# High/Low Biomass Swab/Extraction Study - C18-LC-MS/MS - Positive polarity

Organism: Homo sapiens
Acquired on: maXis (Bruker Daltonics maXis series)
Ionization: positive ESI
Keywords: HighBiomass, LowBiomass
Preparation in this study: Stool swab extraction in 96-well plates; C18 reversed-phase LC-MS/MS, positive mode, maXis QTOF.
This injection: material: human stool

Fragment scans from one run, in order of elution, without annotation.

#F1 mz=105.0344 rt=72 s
105.0307	100,
102.0249	44,
100.0325	46,
95.0474	25,
88.0238	45,
79.0165	72,
77.0373	77

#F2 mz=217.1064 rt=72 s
217.1048	97,
207.0713	60,
204.0580	61,
197.0112	79,
195.0539	100,
190.7878	56,
183.1023	64,
157.0819	60,
103.0719	56,
85.0646	50

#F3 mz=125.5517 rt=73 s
123.0337	21,
116.9771	21,
115.9986	19,
107.0867	18,
106.9366	28,
102.9730	26,
84.9591	100,
84.9124	18,
81.0334	26

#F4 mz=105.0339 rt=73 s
105.0359	100,
95.0493	30,
90.0217	72,
78.0440	38,
77.0390	36

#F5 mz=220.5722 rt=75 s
219.0484	64,
214.9465	42,
209.0650	100,
191.0596	47,
182.0768	41,
177.9714	36,
163.1131	35,
127.0083	50,
84.0462	40,
77.0442	35

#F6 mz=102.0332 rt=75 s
97.0266	29,
95.0686	5,
91.8950	10,
91.0279	19,
88.0234	100,
84.9911	23,
84.9618	28,
82.0207	18,
79.0748	3,
79.0174	62

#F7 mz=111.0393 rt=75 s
106.9221	45,
106.0317	47,
99.0130	83,
97.0280	66,
97.0131	45,
90.0065	54,
88.0219	100,
87.9939	8,
87.0045	51,
79.0165	21

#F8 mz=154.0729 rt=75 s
154.0744	100,
137.0515	38,
134.9878	41,
131.9764	47,
131.9536	43,
113.9639	58,
113.0369	49,
113.0073	38,
111.0461	38,
89.0564	42

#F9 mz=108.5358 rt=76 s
100.0305	46,
99.8595	23,
98.5134	100,
95.0376	51

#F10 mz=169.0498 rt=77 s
154.0605	100,
151.0963	63,
149.9663	59,
146.0293	56,
141.0524	93,
139.0407	58,
129.0396	53,
128.0218	71,
112.0351	58,
109.0646	60

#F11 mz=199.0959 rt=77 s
185.0452	56,
181.0840	93,
166.0847	60,
140.1199	79,
135.1241	72,
133.0246	64,
128.9493	100,
123.0446	78,
119.0577	66,
97.0641	56

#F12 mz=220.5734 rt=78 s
198.1149	54,
197.0139	60,
178.9277	54,
154.0729	50,
147.0450	55,
129.0217	53,
111.0860	58,
105.0337	100,
99.0565	50,
95.0551	62
